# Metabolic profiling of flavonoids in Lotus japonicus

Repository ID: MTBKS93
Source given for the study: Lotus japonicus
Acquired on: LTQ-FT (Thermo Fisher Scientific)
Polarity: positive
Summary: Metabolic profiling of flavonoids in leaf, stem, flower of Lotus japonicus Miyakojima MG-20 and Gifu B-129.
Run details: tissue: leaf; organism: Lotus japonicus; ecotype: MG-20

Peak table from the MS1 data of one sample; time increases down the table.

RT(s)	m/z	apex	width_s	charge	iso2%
2205	380.0273	1.1e4	23	-	-
2205	579.2149	8.7e3	16	-	-
2205	580.1382	7.6e3	16	-	-
2207	1123.7416	1.7e4	72	-	-
2207	290.0934	1.1e4	20	-	-
2207	281.1709	8.5e3	123	-	-
2207	579.2682	5.8e3	31	-	-
2207	374.5486	5.1e3	33	-	-
2209	374.5653	2.4e4	136	3	-
2209	588.4066	1.1e4	23	-	-
2209	551.3424	9.1e3	74	-	-
2209	367.2362	8.4e3	16	-	-
2209	1139.6070	7.8e3	16	-	-
2211	590.1613	2.3e4	26	2	-
2211	589.6508	1.7e4	23	-	-
2211	289.5918	1.6e4	9	-	-
2211	1035.2359	1.5e4	11	-	-
2211	887.2011	1.5e4	14	2	-
2211	588.1569	1.1e4	20	-	-
2211	281.1703	9.2e3	59	-	-
2211	300.5743	9.1e3	26	-	-
2211	375.2254	5.0e3	24	-	-
2214	1211.2539	1.8e4	23	1	-
2214	1187.4463	1.7e4	18	-	-
2214	562.8358	1.6e4	43	-	-
2214	374.8971	1.6e4	458	3	-
2214	405.4554	1.2e4	80	-	-
2214	1176.7648	1.2e4	25	-	-
2214	443.8654	1.0e4	23	-	-
2216	376.0320	1.8e4	15	-	-
2216	370.6025	1.6e4	19	-	-
2216	300.5770	1.2e4	28	-	-
2216	374.5690	1.1e4	12	-	-
2216	563.3449	8.8e3	119	-	-
2216	609.2594	5.8e3	16	-	-
2218	304.6412	2.1e4	31	-	-
2218	378.0295	2.1e4	19	-	-
2218	704.1514	1.2e4	12	-	-
2218	391.2846	8.4e3	105	-	-
2218	1123.7829	6.8e3	97	-	-
2221	294.2638	2.1e4	13	-	-
2221	1123.5464	6.3e3	64	-	-
2226	304.6409	2.3e4	58	-	-
2226	791.2587	2.0e4	12	-	-
2226	805.2169	1.3e4	10	-	-
2228	551.8546	1.6e4	30	-	-
2228	1015.3242	1.3e4	26	-	-
2231	551.8457	4.7e3	52	-	-
2235	224.1856	8.8e3	19	-	-
2235	223.4820	7.3e3	24	-	-
2235	563.3368	5.2e3	24	-	-
2235	271.1836	4.7e3	34	-	-
2235	610.2619	4.0e3	31	-	-
2239	811.4862	1.6e4	27	-	-
2239	1103.6631	1.2e4	26	-	-
2239	640.2246	1.0e4	32	-	-
2242	756.2724	2.3e4	15	-	-
2242	853.1663	1.5e4	23	2	-
2242	405.4590	1.4e4	69	-	-
2242	207.1592	8.3e3	107	-	-
2246	948.0746	1.7e4	33	3	-
2246	948.1862	1.4e4	43	-	-
2246	609.2586	8.9e3	28	-	-
2246	405.7089	7.3e3	48	-	-
2246	235.1831	4.6e3	29	-	-
2250	948.2973	2.3e4	34	-	-
2250	853.3688	2.2e4	33	-	-
2250	294.2639	1.8e4	40	-	-
2250	853.4681	1.8e4	46	-	-
2250	711.3911	1.8e4	40	-	-
2250	1066.5814	1.3e4	22	-	-
2250	569.8276	5.7e3	92	-	-
2254	376.0321	2.2e4	20	-	-
2254	1141.6592	1.6e4	104	-	-
2254	327.1034	1.3e4	15	-	-
2254	305.1436	8.4e3	113	-	-
2254	1125.6118	6.9e3	56	-	-
2254	375.2342	4.5e3	47	-	-
2257	691.1553	2.4e4	26	-	-
2257	776.0625	1.5e4	33	-	-
2257	675.1903	9.5e3	18	-	-
2257	707.1273	9.0e3	18	-	-
2257	1101.6284	5.5e3	102	-	-
2262	841.2364	2.0e4	21	1	-
2262	280.4266	1.9e4	18	3	-
2262	367.2379	6.4e3	33	3	-
2262	559.3691	5.4e3	68	-	-
2262	810.3731	4.9e3	28	2	-
2265	280.4287	2.0e4	18	-	-
2265	280.4246	1.7e4	18	3	-
2265	421.1359	1.7e4	18	-	-
2265	431.6246	1.3e4	18	-	-
2265	860.7520	1.2e4	13	-	-
2265	1449.5502	1.0e4	18	-	-
2265	1087.6815	7.2e3	59	-	-
2265	570.3146	4.4e3	40	-	-
2265	224.7387	3.1e3	17	-	-
2268	460.6287	1.6e4	18	-	-
2268	595.1662	6.5e3	99	-	-
2272	378.0458	5.1e3	62	-	-
2272	1123.8050	4.8e3	24	-	-
2275	229.1411	1.2e4	24	-	-
2275	1142.6576	5.3e3	21	-	-
2279	570.8278	1.1e4	95	-	-
2279	405.7095	6.3e3	62	-	-
2281	250.2095	9.2e3	25	-	-
2281	1123.5309	8.3e3	154	-	-
2285	294.2639	2.2e4	32	-	-
2285	1146.7553	2.0e4	99	-	-
2289	818.9154	9.3e3	67	-	-
2293	670.3656	1.3e4	19	-	-
2293	1148.7617	8.1e3	46	-	-
2293	579.1597	3.5e3	33	-	-
2297	405.4592	1.7e4	135	-	-
2297	224.1857	1.1e4	73	-	-
2297	650.2661	1.1e4	23	-	-
2297	559.3539	6.2e3	208	-	-
2297	287.1621	6.0e3	30	-	-
2297	609.2585	5.9e3	32	-	-
2300	309.9976	6.2e3	29	-	-
2304	1161.5193	1.8e4	30	-	-
2304	203.0953	6.4e3	65	-	-
2304	611.2750	5.1e3	30	-	-
2304	1120.6872	4.5e3	38	-	-
2304	563.3356	3.8e3	30	-	-
2308	551.8551	1.7e4	96	-	-
2308	821.4069	1.6e4	47	2	-
2308	1354.7732	1.3e4	19	-	-
2308	1354.6033	1.2e4	30	-	-
2312	1161.3745	2.3e4	26	-	-
2312	1015.9558	1.2e4	30	-	-
2312	903.4059	1.2e4	23	-	-
2312	561.8636	7.0e3	44	-	-
2312	281.1717	6.4e3	107	-	-
2312	1124.7987	5.2e3	87	-	-
2315	294.2640	2.2e4	23	-	-
2315	1016.2040	1.8e4	15	-	-
2315	1161.0906	1.6e4	34	-	-
2315	1354.4397	1.5e4	30	-	-
2315	1160.8035	8.7e3	30	-	-
2315	280.9254	3.1e3	59	-	-
2319	906.2648	1.2e4	11	-	-
2319	1354.9410	9.3e3	19	-	-
2319	275.4242	5.7e3	34	-	-
2327	812.4215	1.3e4	23	-	-
2327	1290.4487	9.3e3	30	1	-
2327	1295.4016	8.6e3	30	-	-
2330	1159.1890	2.2e4	15	-	-
2330	615.0443	1.5e4	15	-	-
2330	367.2384	6.5e3	49	-	-
2334	378.0306	2.4e4	64	1	-
2334	294.2638	1.8e4	19	-	-
2334	541.1799	1.7e4	11	-	-
2334	967.6490	1.5e4	26	-	-
2334	968.5106	1.4e4	26	-	-
2334	609.2586	9.7e3	64	-	-
2334	440.0618	8.5e3	37	-	-
2334	810.3760	4.8e3	64	-	-
2338	1217.4150	1.9e4	15	-	-
2338	501.1972	1.7e4	22	-	-
2338	519.1989	1.6e4	15	-	-
2338	343.1754	1.5e4	15	-	-
2338	536.2244	1.3e4	15	-	-
2338	268.1163	5.0e3	30	-	-
2342	968.3658	1.7e4	26	-	-
2342	224.1856	8.5e3	60	-	-
2346	1129.0889	1.1e4	34	-	-
2346	224.7345	6.9e3	26	-	-
2346	1123.7812	6.0e3	207	-	-
2349	1368.7983	2.1e4	37	-	-
2349	1368.4660	1.9e4	33	-	-
2349	1128.9241	1.6e4	22	-	-
2349	1105.7100	6.6e3	144	-	-
2353	1493.4175	2.0e4	41	-	-
2353	1368.6282	1.8e4	22	-	-
2353	1492.7793	1.7e4	18	-	-
2353	605.0886	1.7e4	22	-	-
2353	439.5648	9.1e3	15	-	-
2353	267.2358	8.2e3	34	-	-
2353	236.1838	7.7e3	90	-	-
2353	281.1688	5.9e3	71	-	-
2353	563.3370	4.0e3	37	-	-
2357	1493.5107	2.0e4	26	-	-
2357	540.9478	1.8e4	37	-	-
2357	417.0383	1.6e4	45	-	-
2357	1173.3979	1.2e4	41	-	-
2357	551.3436	1.0e4	185	2	-
2357	298.0919	9.7e3	15	-	-
2357	367.2296	9.2e3	176	-	-
2357	563.3452	8.2e3	111	-	-
2357	375.2259	6.9e3	149	-	-
2357	894.0945	6.7e3	15	-	-
2357	814.9885	6.4e3	33	-	-
2360	1263.5037	2.2e4	19	-	-
2360	250.2094	1.3e4	67	-	-
2360	203.0954	8.2e3	45	-	-
2360	405.7098	7.5e3	145	-	-
2360	551.3367	6.9e3	133	-	-
2360	305.1394	5.8e3	176	-	-
2360	405.7052	5.2e3	60	-	-
